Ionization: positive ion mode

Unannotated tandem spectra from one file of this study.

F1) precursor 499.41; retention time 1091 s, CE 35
very strong | 490.13
medium | 491.09 / 481.62 / 480.79 / 435.84 / 424.97 / 388.91 / 370.90 / 349.03 / 313.98
weak | 438.87 / 407.07 / 388.22 / 314.87

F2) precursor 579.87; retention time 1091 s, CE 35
very strong | 571.06 / 562.26 / 561.21 / 451.95 / 451.17
strong | 570.45 / 563.15 / 516.24 / 505.02 / 434.96 / 430.06 / 429.26 / 311.02 / 306.86

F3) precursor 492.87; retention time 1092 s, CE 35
very strong | 365.02 / 307.06
strong | 474.28 / 418.99 / 363.96 / 362.94
medium | 492.85 / 475.22 / 429.64 / 428.73 / 373.12 / 345.08 / 342.94 / 307.98

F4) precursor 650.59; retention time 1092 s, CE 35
very strong | 634.32 / 633.47
strong | 632.51 / 607.48 / 606.40 / 363.25
medium | 605.44 / 590.39 / 589.35 / 572.34 / 560.12 / 522.17 / 500.87 / 364.28

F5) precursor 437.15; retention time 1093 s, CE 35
very strong | 344.95
strong | 309.03
weak | 408.69 / 362.49

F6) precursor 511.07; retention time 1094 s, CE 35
very strong | 437.05
strong | 501.64 / 493.15 / 436.44 / 382.98 / 345.04 / 306.95
medium | 502.58 / 447.09 / 418.98 / 400.69 / 360.91 / 347.00 / 326.07

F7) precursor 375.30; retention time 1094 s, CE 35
very strong | 311.01 / 307.07
strong | 269.95 / 241.98 / 223.94
medium | 357.02 / 346.66 / 331.06 / 329.99 / 328.95 / 301.11 / 282.91 / 249.00 / 240.03

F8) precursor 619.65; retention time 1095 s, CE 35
very strong | 602.31 / 492.06
strong | 610.49 / 601.21 / 574.66 / 556.63 / 555.42 / 544.92 / 509.95 / 491.15 / 470.22 / 469.05 / 436.14
medium | 548.32

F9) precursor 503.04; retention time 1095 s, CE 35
very strong | 428.90 / 372.91 / 307.01
strong | 485.29 / 484.38 / 439.38 / 392.65 / 390.43 / 374.91 / 354.94
medium | 502.68 / 486.07 / 428.17 / 352.79

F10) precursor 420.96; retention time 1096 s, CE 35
very strong | 411.40 / 402.64 / 376.98 / 344.88 / 331.08 / 307.18 / 293.12
strong | 378.20 / 375.77 / 361.28 / 347.03 / 345.98 / 308.10 / 208.89

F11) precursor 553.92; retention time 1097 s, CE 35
very strong | 544.99
strong | 413.48 / 404.17
medium | 536.24 / 535.31 / 493.28 / 489.73 / 471.42 / 439.79 / 426.09 / 355.31 / 340.25 / 325.29 / 226.92

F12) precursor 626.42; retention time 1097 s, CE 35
very strong | 617.45 / 608.41 / 562.30 / 554.08
strong | 618.22 / 609.37 / 607.52 / 563.24 / 553.42 / 499.02 / 498.17 / 427.39
medium | 558.89 / 476.91

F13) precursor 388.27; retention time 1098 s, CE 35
very strong | 370.26 / 360.88 / 342.61 / 328.99 / 325.05 / 314.98 / 277.66 / 260.92 / 260.01
strong | 379.19 / 371.17 / 329.92 / 273.96 / 258.14

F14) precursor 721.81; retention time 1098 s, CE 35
very strong | 704.30 / 703.14 / 694.79 / 658.28 / 649.66 / 647.04 / 594.86 / 594.18
strong | 676.83 / 630.63 / 612.76 / 593.14 / 571.93 / 571.08

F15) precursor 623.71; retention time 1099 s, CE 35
very strong | 606.48
strong | 605.42 / 495.09 / 431.20 / 344.30
medium | 434.90 / 403.23 / 350.27 / 332.23 / 326.32 / 307.11 / 274.34 / 263.19 / 235.18

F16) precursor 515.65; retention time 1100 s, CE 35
very strong | 498.39
strong | 499.37 / 497.29 / 341.18 / 271.19 / 257.11 / 242.04 / 175.02
medium | 440.87 / 386.90 / 385.26 / 364.99 / 274.14 / 225.09

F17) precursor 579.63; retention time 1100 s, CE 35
very strong | 561.42 / 504.76 / 451.00 / 428.90
strong | 570.30 / 562.30 / 516.08 / 486.73 / 452.21 / 382.95 / 310.96 / 309.02
medium | 559.43 / 514.83

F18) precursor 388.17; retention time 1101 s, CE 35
very strong | 370.25 / 325.01 / 314.99 / 277.89 / 259.92 / 257.99
strong | 388.02 / 379.87 / 371.12 / 360.86 / 342.94 / 332.88 / 323.96 / 314.00

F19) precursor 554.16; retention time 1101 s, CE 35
very strong | 544.83 / 413.54
strong | 545.49 / 535.81 / 490.12 / 471.36 / 404.30
medium | 536.55 / 493.21 / 439.99 / 426.40 / 425.69 / 355.21 / 340.39

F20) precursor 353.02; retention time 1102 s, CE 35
very strong | 296.92 / 288.87 / 224.74
strong | 334.75 / 244.66 / 242.73 / 226.89 / 225.83 / 216.05
medium | 352.87 / 279.03 / 243.96 / 230.95 / 201.91

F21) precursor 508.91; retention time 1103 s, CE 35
very strong | 434.91
medium | 381.12 / 344.97
weak | 500.37 / 499.72 / 491.57 / 490.76 / 398.72 / 359.00 / 307.02 / 214.82

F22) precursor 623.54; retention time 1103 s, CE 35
very strong | 606.44
strong | 605.41 / 344.20
medium | 495.03 / 435.00 / 431.26 / 403.15 / 361.33 / 350.07 / 343.40 / 332.17 / 326.21 / 263.01 / 235.18

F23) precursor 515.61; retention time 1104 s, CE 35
very strong | 498.46
strong | 499.34 / 497.35 / 341.19 / 271.16 / 257.14 / 242.08 / 174.99
medium | 440.98 / 387.09 / 385.22 / 365.05 / 274.09 / 225.00

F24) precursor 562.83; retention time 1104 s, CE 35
very strong | 553.78
strong | 554.49 / 545.06
weak | 553.06 / 489.82 / 434.94

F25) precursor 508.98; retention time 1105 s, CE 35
very strong | 434.92
medium | 381.02 / 344.94
weak | 500.37 / 499.73 / 491.06

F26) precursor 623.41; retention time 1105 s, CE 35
very strong | 606.53 / 605.46
strong | 431.10 / 344.28
medium | 495.15 / 434.83 / 403.23 / 350.22 / 332.19 / 326.23 / 307.12 / 274.26 / 263.09 / 235.19

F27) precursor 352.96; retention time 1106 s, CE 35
very strong | 296.72 / 224.70
strong | 289.09 / 244.84 / 242.66 / 226.88 / 225.82
medium | 334.99 / 314.84 / 278.92 / 262.98 / 244.06 / 218.90 / 207.97

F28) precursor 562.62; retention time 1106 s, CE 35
very strong | 554.07 / 553.42
strong | 544.84
medium | 545.57 / 489.68
weak | 498.48 / 480.65 / 435.06 / 413.25

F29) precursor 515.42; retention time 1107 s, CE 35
very strong | 498.41 / 257.07
strong | 497.66 / 364.90 / 341.28 / 271.18 / 242.03 / 175.07
medium | 441.00 / 387.05 / 382.35 / 367.17 / 274.25 / 225.09

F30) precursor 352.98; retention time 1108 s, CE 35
very strong | 296.79 / 224.70
strong | 334.93 / 289.03 / 242.80 / 226.88 / 225.83
medium | 353.05 / 342.76 / 314.92 / 279.04 / 262.99 / 244.68 / 216.01
